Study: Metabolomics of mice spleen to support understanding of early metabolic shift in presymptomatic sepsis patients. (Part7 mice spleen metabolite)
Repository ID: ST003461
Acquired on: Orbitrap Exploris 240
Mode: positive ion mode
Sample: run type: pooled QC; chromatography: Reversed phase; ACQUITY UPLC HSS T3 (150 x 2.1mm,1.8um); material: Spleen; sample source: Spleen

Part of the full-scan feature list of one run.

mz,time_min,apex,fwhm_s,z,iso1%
485.576,5.27,3.3e5,3,-,-
709.822,5.27,3.1e5,3,-,-
430.314,5.27,3.1e5,3,-,-
359.193,5.27,2.9e5,5,-,-
357.213,5.27,2.8e5,4,-,-
364.742,5.28,2.4e6,3,2,36
241.116,5.28,1.1e6,3,-,-
288.155,5.28,9.2e5,3,-,-
282.114,5.28,6.6e5,3,-,-
327.190,5.28,5.9e5,2,-,-
563.222,5.28,5.7e5,3,1,27
546.325,5.28,3.3e5,3,-,-
709.622,5.28,3.2e5,3,-,-
260.197,5.29,1.9e6,3,-,-
359.240,5.29,7.0e5,5,-,-
279.690,5.29,3.5e5,3,-,-
118.086,5.30,1.2e6,63,-,-
333.192,5.30,1.2e6,3,1,18
346.197,5.30,1.0e6,3,-,-
229.663,5.30,7.8e5,3,-,-
235.111,5.30,7.4e5,3,-,-
469.964,5.30,4.8e5,3,3,83
387.272,5.30,4.3e5,3,-,-
746.394,5.30,4.3e5,3,1,39
120.081,5.30,3.1e5,3,-,-
661.316,5.32,6.9e5,3,-,-
414.271,5.32,5.1e5,3,-,-
367.884,5.32,4.9e5,3,-,-
361.245,5.32,4.8e5,3,-,-
483.286,5.32,3.4e5,4,-,-
488.283,5.32,2.9e5,3,-,-
239.137,5.33,2.3e6,3,1,11
320.175,5.33,1.8e6,3,-,-
551.322,5.33,1.6e6,3,2,54
375.239,5.33,9.6e5,3,-,-
455.284,5.33,9.5e5,3,-,-
218.152,5.33,5.0e5,3,-,-
560.285,5.33,4.9e5,3,-,-
199.144,5.33,4.2e5,3,-,-
317.079,5.33,3.7e5,3,-,-
255.111,5.33,2.8e5,3,-,-
724.030,5.34,1.4e6,3,-,-
723.829,5.34,1.4e6,4,-,-
388.255,5.34,1.4e6,3,-,-
116.071,5.34,1.4e6,4,-,-
724.230,5.34,1.1e6,4,-,-
153.041,5.34,9.9e5,3,-,-
539.326,5.34,9.4e5,3,3,83
723.629,5.34,9.3e5,3,1,34
192.138,5.34,8.0e5,5,1,12
724.431,5.34,7.1e5,3,-,-
274.140,5.34,6.7e5,3,-,-
285.083,5.34,6.5e5,3,-,-
749.634,5.34,6.3e5,3,-,-
518.265,5.34,5.5e5,2,-,-
430.277,5.34,5.1e5,3,1,28
749.434,5.34,5.0e5,4,-,-
462.785,5.34,4.9e5,2,2,46
302.196,5.34,4.6e5,3,-,-
904.533,5.34,4.4e5,3,-,-
904.786,5.34,4.2e5,3,-,-
749.834,5.34,4.0e5,4,-,-
603.358,5.34,3.7e5,3,3,92
750.035,5.34,3.0e5,3,-,-
161.092,5.34,3.0e5,3,-,-
617.361,5.34,2.9e5,3,-,-
359.229,5.35,2.3e6,3,-,-
72.081,5.35,1.8e6,3,-,-
776.461,5.35,1.8e6,3,2,87
375.188,5.35,1.6e6,3,1,18
292.169,5.35,1.1e6,3,-,-
297.108,5.35,9.5e5,3,-,-
311.124,5.35,8.7e5,3,-,-
391.182,5.35,6.9e5,3,-,-
293.113,5.35,6.7e5,3,-,-
389.251,5.35,6.4e5,3,-,-
347.192,5.35,5.8e5,3,-,-
397.219,5.35,5.4e5,3,-,-
501.266,5.35,5.2e5,3,-,-
543.998,5.35,4.6e5,3,3,76
603.526,5.35,4.5e5,3,-,-
452.740,5.35,4.5e5,3,-,-
388.735,5.35,4.0e5,2,-,-
385.256,5.35,3.9e5,5,-,-
588.312,5.35,3.0e5,3,-,-
713.620,5.35,2.9e5,4,-,-
713.820,5.35,2.8e5,4,-,-
316.127,5.36,1.8e6,3,-,-
279.134,5.36,1.5e6,3,-,-
363.753,5.36,1.0e6,3,2,47
572.324,5.36,1.0e6,3,3,67
350.219,5.36,8.0e5,3,-,-
294.689,5.36,7.8e5,2,-,-
235.658,5.36,6.2e5,3,-,-
130.086,5.36,6.1e5,3,-,-
373.256,5.36,6.1e5,3,-,-
429.495,5.36,4.2e5,2,-,-
391.237,5.36,3.0e5,3,-,-
267.643,5.37,2.4e6,3,2,30
534.278,5.37,1.8e6,3,1,28
499.239,5.37,1.6e6,3,1,21
290.171,5.37,6.9e5,3,-,-
594.685,5.37,6.4e5,3,3,100
373.281,5.37,6.2e5,3,-,-
531.176,5.37,6.0e5,3,-,-
275.125,5.37,5.6e5,3,-,-
291.119,5.37,4.8e5,2,-,-
266.092,5.37,4.7e5,3,-,-
782.415,5.37,4.3e5,3,-,-
377.714,5.37,4.1e5,3,-,-
692.214,5.37,2.7e5,3,-,-
162.076,5.37,2.6e5,3,-,-
442.277,5.38,9.2e5,3,1,24
565.761,5.38,8.1e5,3,-,-
584.801,5.38,7.1e5,3,2,55
276.180,5.38,4.2e5,3,-,-
338.202,5.38,3.0e5,3,-,-
451.787,5.38,2.9e5,3,-,-
363.689,5.38,2.8e5,3,-,-
366.214,5.39,1.0e6,3,-,-
734.030,5.39,5.7e5,3,-,-
524.767,5.39,4.9e5,3,2,56
459.256,5.39,4.8e5,3,-,-
733.830,5.39,4.1e5,4,-,-
402.271,5.39,3.2e5,3,-,-
271.182,5.39,3.1e5,3,-,-
490.786,5.40,1.4e6,3,2,43
359.265,5.40,1.2e6,3,-,-
517.262,5.40,7.7e5,3,-,-
455.261,5.40,5.7e5,3,-,-
375.235,5.40,5.4e5,3,-,-
683.876,5.40,5.1e5,3,2,76
348.177,5.40,3.8e5,3,-,-
411.224,5.42,1.9e6,3,2,47
485.359,5.42,1.1e6,3,-,-
336.711,5.42,4.9e5,2,-,-
456.252,5.42,3.7e5,5,3,71
278.117,5.43,1.5e6,3,-,-
407.229,5.43,2.9e5,5,-,-
599.327,5.43,2.7e5,3,2,59
282.142,5.44,1.5e6,3,-,-
345.250,5.44,1.4e6,3,1,16
706.623,5.44,7.5e5,3,-,-
583.284,5.44,7.2e5,3,-,-
706.824,5.44,7.0e5,3,-,-
393.250,5.44,6.6e5,3,-,-
225.087,5.44,6.5e5,3,-,-
706.422,5.44,6.4e5,4,-,-
656.588,5.44,6.0e5,3,-,-
161.092,5.44,4.7e5,3,-,-
732.228,5.44,4.2e5,3,-,-
292.145,5.44,4.2e5,3,-,-
656.186,5.44,4.2e5,2,-,-
337.080,5.44,4.0e5,3,-,-
144.066,5.44,4.0e5,3,-,-
388.255,5.44,3.9e5,3,-,-
343.198,5.44,3.9e5,3,-,-
732.027,5.44,3.9e5,4,-,-
707.025,5.44,3.4e5,3,-,-
706.223,5.44,3.0e5,3,-,-
391.201,5.45,1.2e6,3,-,-
241.118,5.45,1.1e6,3,-,-
546.987,5.45,1.1e6,3,3,78
349.659,5.45,9.5e5,3,-,-
820.231,5.45,7.8e5,3,2,65
298.115,5.45,7.5e5,3,-,-
495.286,5.45,7.4e5,3,2,63
656.387,5.45,6.8e5,3,-,-
819.980,5.45,6.3e5,3,2,112
235.111,5.45,4.9e5,3,-,-
656.788,5.45,4.1e5,4,-,-
259.129,5.45,3.9e5,3,-,-
88.112,5.45,3.1e5,3,-,-
338.171,5.46,2.6e6,3,1,19
360.701,5.46,1.6e6,3,-,-
274.091,5.46,5.9e5,3,-,-
318.202,5.46,5.6e5,5,-,-
253.106,5.46,4.9e5,3,-,-
728.033,5.46,4.7e5,4,-,-
467.259,5.46,4.4e5,3,1,23
606.695,5.46,4.0e5,3,3,61
728.233,5.46,3.0e5,3,-,-
465.293,5.47,2.0e6,3,2,53
493.644,5.47,1.5e6,3,3,83
288.203,5.47,1.2e6,3,-,-
512.651,5.47,6.6e5,3,-,-
620.011,5.47,4.9e5,2,3,102
359.229,5.47,4.6e5,3,-,-
553.814,5.47,3.8e5,3,2,73
303.095,5.47,3.7e5,3,-,-
727.833,5.47,3.7e5,3,-,-
739.963,5.47,3.7e5,3,2,70
148.060,5.47,2.9e5,3,-,-
361.199,5.48,2.2e6,3,1,16
340.198,5.48,1.2e6,3,-,-
557.353,5.48,2.8e5,3,-,-
128.130,5.49,1.8e6,4,-,-
342.159,5.49,7.3e5,3,-,-
401.287,5.49,6.3e5,3,-,-
137.046,5.49,3.0e5,5,-,-
